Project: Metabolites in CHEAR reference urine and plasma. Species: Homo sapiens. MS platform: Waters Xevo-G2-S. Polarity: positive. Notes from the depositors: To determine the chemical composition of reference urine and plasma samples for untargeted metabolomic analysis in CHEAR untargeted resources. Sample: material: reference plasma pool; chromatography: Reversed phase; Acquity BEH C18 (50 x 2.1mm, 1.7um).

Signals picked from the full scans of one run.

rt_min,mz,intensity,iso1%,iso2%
3.54,255.070,5.6e2,-,-
3.54,239.044,5.1e2,-,-
3.54,342.958,4.6e2,-,-
3.54,186.540,4.1e2,-,-
3.54,113.965,4.1e2,-,-
3.54,168.103,3.9e2,-,-
3.54,858.093,3.0e2,-,-
3.56,225.912,4.9e2,-,-
3.56,217.105,4.8e2,-,-
3.56,194.023,3.7e2,-,-
3.56,157.086,3.7e2,-,-
3.56,312.857,3.3e2,-,-
3.56,345.962,3.2e2,-,-
3.56,1177.496,2.4e2,-,-
3.57,1113.534,1.0e3,-,-
3.57,140.996,5.2e2,-,-
3.57,575.252,5.1e2,-,-
3.57,595.226,3.6e2,-,-
3.57,266.931,3.0e2,-,-
3.57,183.017,3.0e2,-,-
3.57,493.977,2.5e2,-,-
3.57,195.934,2.5e2,-,-
3.57,404.977,1.8e2,-,-
3.59,390.082,6.2e2,-,-
3.59,351.984,5.6e2,-,-
3.59,199.181,3.8e2,-,-
3.59,353.995,3.5e2,-,-
3.59,511.948,3.1e2,-,-
3.59,81.521,2.9e2,-,-
3.59,126.971,2.8e2,-,-
3.59,348.985,2.1e2,-,-
3.59,513.923,1.9e2,-,-
3.61,600.239,9.0e2,-,-
3.61,1114.558,6.3e2,-,-
3.61,1149.500,5.7e2,66,-
3.61,1155.514,5.5e2,77,-
3.61,336.024,4.4e2,-,-
3.61,397.188,4.3e2,-,-
3.61,168.016,3.0e2,-,-
3.61,601.027,2.9e2,-,-
3.61,275.000,2.9e2,-,-
3.61,535.901,2.7e2,-,-
3.63,275.053,1.4e3,-,-
3.63,340.958,1.1e3,-,-
3.63,172.956,1.1e3,-,-
3.63,146.061,7.1e2,-,-
3.63,503.123,5.0e2,-,-
3.63,556.211,4.8e2,-,-
3.63,276.049,4.8e2,-,-
3.63,600.076,4.7e2,-,-
3.63,304.890,4.3e2,-,-
3.63,252.033,4.2e2,-,-
3.63,179.145,3.8e2,-,-
3.64,1133.488,8.6e2,-,-
3.64,597.069,8.3e2,-,-
3.64,525.103,7.7e2,-,-
3.64,502.120,4.7e2,-,-
3.64,377.044,4.6e2,-,-
3.64,124.039,4.4e2,-,-
3.64,224.128,3.9e2,-,-
3.64,170.981,3.8e2,-,-
3.64,196.522,3.5e2,-,-
3.64,191.962,2.7e2,-,-
3.64,798.155,2.4e2,-,-
3.66,341.963,8.2e2,-,-
3.66,373.071,3.9e2,-,-
3.66,183.986,3.9e2,-,-
3.66,381.988,3.4e2,-,-
3.66,298.029,3.4e2,-,-
3.66,620.062,3.2e2,-,-
3.66,1171.481,2.9e2,-,-
3.66,258.891,2.7e2,-,-
3.66,142.990,2.5e2,-,-
3.66,377.934,2.1e2,-,-
3.68,177.968,5.3e2,-,-
3.68,112.018,4.6e2,-,-
3.68,194.523,4.1e2,-,-
3.68,286.882,3.9e2,-,-
3.68,341.957,3.2e2,-,-
3.68,381.976,3.0e2,-,-
3.68,287.888,2.7e2,-,-
3.68,364.020,2.0e2,-,-
3.68,470.953,1.9e2,-,-
3.70,141.984,1.0e3,-,-
3.70,399.029,5.5e2,-,-
3.70,171.148,5.1e2,-,-
3.70,671.957,4.0e2,-,-
3.70,432.281,3.3e2,-,-
3.71,390.076,6.1e2,-,-
3.71,327.979,6.0e2,-,-
3.71,222.112,5.3e2,-,-
3.71,391.050,3.6e2,-,-
3.71,396.989,3.4e2,-,-
3.71,154.990,3.1e2,-,-
3.71,493.863,1.9e2,-,-
3.73,343.964,6.0e2,-,-
3.73,202.074,5.5e2,-,-
3.73,255.943,3.9e2,-,-
3.73,173.079,3.2e2,-,-
3.73,389.042,2.8e2,-,-
